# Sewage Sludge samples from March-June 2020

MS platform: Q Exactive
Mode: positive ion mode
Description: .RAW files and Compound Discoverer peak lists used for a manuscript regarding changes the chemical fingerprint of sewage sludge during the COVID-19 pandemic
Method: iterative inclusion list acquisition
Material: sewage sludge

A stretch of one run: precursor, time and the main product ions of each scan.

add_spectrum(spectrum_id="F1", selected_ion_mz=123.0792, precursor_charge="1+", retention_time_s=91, ions=[(55.9353,15),(72.9379,100),(90.9482,96),(96.0561,5),(99.9483,5),(108.9585,63),(113.9639,22),(117.9587,7)])

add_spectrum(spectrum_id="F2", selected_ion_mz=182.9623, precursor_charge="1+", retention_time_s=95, ions=[(105.0035,4),(113.9638,10),(131.9743,10),(134.9988,54),(144.9829,4),(153.0093,64),(154.9071,7),(155.9745,6),(162.9936,100),(172.9777,6)])

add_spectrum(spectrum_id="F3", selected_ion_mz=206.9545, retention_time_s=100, ions=[(60.7631,4),(75.7338,5),(75.7922,5),(82.6289,4),(84.0813,16),(90.9771,100),(130.3090,5),(139.3965,4),(141.4852,5),(150.7110,5),(170.4402,5)])

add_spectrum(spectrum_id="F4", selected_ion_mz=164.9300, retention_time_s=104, ions=[(62.9826,27),(103.0951,3),(104.9928,1),(120.1022,2),(121.1055,3),(164.9300,100)])

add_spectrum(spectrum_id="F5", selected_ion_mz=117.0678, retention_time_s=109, ions=[(58.0661,5),(70.0659,28),(71.0692,100),(100.0761,36)])

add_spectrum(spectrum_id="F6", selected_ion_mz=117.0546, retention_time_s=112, ions=[(70.0659,28),(71.0692,100)])

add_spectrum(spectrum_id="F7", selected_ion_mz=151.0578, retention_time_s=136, ions=[(56.0504,56),(57.0537,64),(61.0115,28),(62.0110,6),(62.0149,16),(74.0607,5),(75.0640,5),(88.0303,9),(102.0553,13),(103.0586,29),(104.0532,30),(105.0569,100),(133.0316,7),(134.0351,92),(151.0617,22)])

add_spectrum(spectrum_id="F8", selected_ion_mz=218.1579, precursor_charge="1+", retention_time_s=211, ions=[(55.0553,7),(70.0663,5),(72.0816,100),(73.0849,62),(118.0865,6),(218.1575,11)])

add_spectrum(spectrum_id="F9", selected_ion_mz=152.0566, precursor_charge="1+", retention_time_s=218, ions=[(79.9810,4),(107.9599,10),(152.0567,100)])

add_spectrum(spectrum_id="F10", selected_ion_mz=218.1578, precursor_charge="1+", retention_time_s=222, ions=[(55.0552,6),(72.0815,100),(73.0848,60),(218.1582,11)])

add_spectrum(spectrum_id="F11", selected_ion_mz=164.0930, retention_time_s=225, ions=[(92.0095,11),(112.9579,7),(131.9748,8),(164.0930,100)])

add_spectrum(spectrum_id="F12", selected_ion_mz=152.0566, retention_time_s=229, ions=[(84.0404,5),(92.0112,6),(107.9604,15),(118.0345,4),(152.0567,100)])

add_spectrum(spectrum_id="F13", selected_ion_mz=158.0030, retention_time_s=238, ions=[(59.0898,4),(97.0080,32),(106.9923,14),(112.0759,11),(125.0026,100)])

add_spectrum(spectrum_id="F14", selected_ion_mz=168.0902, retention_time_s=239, ions=[(120.0809,100),(121.0843,27),(122.0878,83),(133.0555,4),(168.0915,8)])

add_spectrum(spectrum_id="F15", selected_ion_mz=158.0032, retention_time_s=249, ions=[(97.0081,42),(104.0835,4),(106.9922,18),(112.0760,11),(125.0026,100)])

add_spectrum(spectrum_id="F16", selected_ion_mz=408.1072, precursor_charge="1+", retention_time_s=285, ions=[(56.9823,6),(86.0665,5),(93.0261,6),(157.1643,7),(180.0076,28),(189.9921,23),(208.0024,100),(232.0019,41),(250.0141,10),(290.0450,35)])

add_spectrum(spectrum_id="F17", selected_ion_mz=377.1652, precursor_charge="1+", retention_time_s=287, ions=[(86.0970,7),(119.0190,36),(137.0295,17),(159.0499,9),(177.0605,6),(183.0512,9),(189.1229,8),(201.0604,55),(219.0710,100),(258.1688,4),(277.1125,15),(311.0463,5)])

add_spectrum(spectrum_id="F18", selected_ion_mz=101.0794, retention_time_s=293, ions=[(55.0551,100),(59.0500,32),(83.0497,20),(101.0790,5)])

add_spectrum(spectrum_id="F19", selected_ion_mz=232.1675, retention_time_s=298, ions=[(69.0707,7),(70.0740,4),(86.0970,100),(87.1003,80)])

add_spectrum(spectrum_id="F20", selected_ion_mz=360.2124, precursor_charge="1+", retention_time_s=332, ions=[(86.0970,100),(199.1796,24),(199.8956,4),(227.1749,12),(253.0874,4)])

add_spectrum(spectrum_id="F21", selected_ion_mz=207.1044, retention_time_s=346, ions=[(144.0811,6),(146.0599,14),(146.0876,7),(147.0632,16),(148.0662,37),(159.0913,5),(161.0985,5),(189.0736,4),(190.0762,100)])

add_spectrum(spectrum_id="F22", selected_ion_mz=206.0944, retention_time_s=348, ions=[(119.0687,7),(145.0841,11),(146.0598,14),(147.0634,53),(160.0951,7),(171.0633,5),(189.0737,100)])

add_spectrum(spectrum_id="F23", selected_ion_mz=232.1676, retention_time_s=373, ions=[(55.0552,7),(72.0815,100),(73.0848,54)])

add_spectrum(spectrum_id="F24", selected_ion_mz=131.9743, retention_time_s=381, ions=[(62.9299,10),(72.9381,8),(86.0970,100),(90.9039,33),(90.9481,5),(121.9664,10),(122.0195,7),(126.9245,6),(131.9744,5)])

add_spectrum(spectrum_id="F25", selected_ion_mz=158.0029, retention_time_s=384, ions=[(97.0082,33),(106.9921,19),(125.0026,100)])

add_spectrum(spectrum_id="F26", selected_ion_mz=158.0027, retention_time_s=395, ions=[(97.0081,35),(106.9922,15),(125.0026,100)])

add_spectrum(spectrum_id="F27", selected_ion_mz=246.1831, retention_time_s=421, ions=[(69.0706,6),(86.0970,100),(87.1003,66),(132.1018,4)])

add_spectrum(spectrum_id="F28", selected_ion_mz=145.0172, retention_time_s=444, ions=[(57.0344,16),(62.9299,12),(71.0499,27),(89.0603,10),(103.9562,7),(121.9663,100),(122.0195,15)])

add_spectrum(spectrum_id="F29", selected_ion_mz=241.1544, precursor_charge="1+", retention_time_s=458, ions=[(82.0659,23),(86.0974,8),(128.0709,8),(139.0867,8),(167.1544,13),(195.1492,100),(241.1539,63)])

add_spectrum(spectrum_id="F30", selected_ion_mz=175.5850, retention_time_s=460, ions=[(70.0659,25),(91.1091,22),(98.0972,75),(133.0482,33),(147.0631,66),(153.0843,100)])

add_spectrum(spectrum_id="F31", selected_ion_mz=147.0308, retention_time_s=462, ions=[(64.9281,6),(97.0082,5),(119.0685,5),(122.0193,6),(123.9644,45),(124.0150,100),(142.0255,35),(147.0309,4)])

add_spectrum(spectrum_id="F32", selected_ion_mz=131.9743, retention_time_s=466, ions=[(62.9301,16),(72.9381,7),(86.0971,100),(88.0044,4),(90.9037,35),(90.9487,6),(99.0038,10),(100.0249,7),(108.9141,6),(113.9639,6),(121.9665,19),(122.0192,19),(126.9242,6),(131.9746,6)])

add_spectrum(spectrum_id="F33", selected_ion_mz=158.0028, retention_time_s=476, ions=[(97.0080,30),(106.9920,18),(125.0026,100)])

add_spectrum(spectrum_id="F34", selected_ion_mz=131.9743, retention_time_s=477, ions=[(72.0816,4),(72.9377,7),(86.0970,100),(90.9037,35),(121.9660,5),(122.0194,12),(126.9244,7),(131.9746,4)])

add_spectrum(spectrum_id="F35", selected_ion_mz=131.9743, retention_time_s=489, ions=[(62.9299,9),(72.0814,5),(72.9380,5),(86.0970,100),(90.9039,33),(90.9484,4),(108.9146,5),(113.9639,6),(121.9666,6),(122.0193,15),(126.9242,7),(131.9744,5)])

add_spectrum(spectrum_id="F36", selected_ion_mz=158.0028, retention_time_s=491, ions=[(97.0080,29),(106.9925,14),(125.0026,100)])

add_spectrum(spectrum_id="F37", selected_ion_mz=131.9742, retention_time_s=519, ions=[(62.9298,6),(72.0816,7),(72.9380,10),(86.0970,100),(90.9037,48),(90.9485,6),(97.0098,7),(99.0039,5),(108.9141,5),(113.9640,7),(121.9665,9),(122.0196,13),(126.9244,8),(131.9741,9)])

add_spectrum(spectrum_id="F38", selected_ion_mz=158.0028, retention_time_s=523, ions=[(97.0080,40),(106.9928,17),(125.0026,100)])

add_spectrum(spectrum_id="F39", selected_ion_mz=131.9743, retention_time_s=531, ions=[(62.9299,5),(72.9379,9),(86.0971,100),(88.0048,5),(90.9038,53),(90.9479,7),(92.0119,6),(97.0097,9),(98.0077,5),(99.0040,6),(108.9142,10),(121.9663,8),(122.0197,8),(126.9244,10),(131.9745,8)])

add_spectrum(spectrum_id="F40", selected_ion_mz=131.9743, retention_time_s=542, ions=[(62.9299,11),(72.9378,6),(86.0971,100),(88.0048,6),(90.9039,40),(90.9482,8),(97.0098,9),(99.0035,9),(108.9143,7),(113.9639,7),(121.9662,9),(122.0194,15),(126.9247,10)])

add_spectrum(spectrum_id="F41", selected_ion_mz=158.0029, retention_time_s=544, ions=[(97.0080,37),(106.9923,23),(125.0026,100)])

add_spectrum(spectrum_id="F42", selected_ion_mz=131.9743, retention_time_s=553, ions=[(62.9298,6),(72.9379,8),(86.0971,100),(90.9038,41),(92.0106,4),(99.0038,6),(108.9140,8),(121.9663,8),(122.0196,10),(126.9247,7),(131.9742,4)])

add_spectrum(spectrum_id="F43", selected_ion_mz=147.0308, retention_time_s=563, ions=[(64.9280,6),(84.0815,6),(97.0080,6),(122.0196,5),(123.9645,42),(124.0149,100),(142.0255,38)])

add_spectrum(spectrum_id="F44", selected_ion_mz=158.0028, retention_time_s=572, ions=[(97.0081,36),(106.9924,14),(125.0026,100)])

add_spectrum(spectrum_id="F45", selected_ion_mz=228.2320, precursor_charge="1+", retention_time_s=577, ions=[(50.6764,5),(75.7368,12),(92.0117,12),(111.8067,7),(166.3217,8),(228.2321,100)])

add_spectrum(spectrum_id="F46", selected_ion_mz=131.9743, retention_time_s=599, ions=[(62.9296,8),(79.0042,4),(86.0970,100),(90.9037,47),(92.0101,6),(101.8994,5),(108.9142,7),(113.9636,8),(121.9661,15),(122.0194,14),(126.9245,10),(131.9737,8)])

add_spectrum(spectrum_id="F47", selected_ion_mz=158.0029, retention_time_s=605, ions=[(86.0968,5),(97.0080,32),(106.9924,21),(125.0026,100)])

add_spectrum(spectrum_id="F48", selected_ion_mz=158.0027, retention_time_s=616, ions=[(97.0082,38),(106.9922,14),(125.0026,100)])

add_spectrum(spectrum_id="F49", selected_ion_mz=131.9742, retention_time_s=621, ions=[(62.9299,11),(72.9378,5),(79.0158,4),(86.0970,100),(89.9990,4),(90.9037,64),(90.9481,7),(121.9662,11),(122.0194,8),(126.9245,6),(131.9745,5)])

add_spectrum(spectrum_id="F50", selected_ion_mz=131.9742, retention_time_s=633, ions=[(62.9300,10),(72.0816,6),(72.9376,6),(86.0970,100),(90.9038,51),(90.9482,7),(108.9138,9),(108.9584,5),(113.9645,5),(121.9661,16),(122.0193,9),(126.9245,7)])

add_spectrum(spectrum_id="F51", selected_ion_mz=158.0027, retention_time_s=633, ions=[(97.0081,34),(106.9925,15),(125.0026,100)])
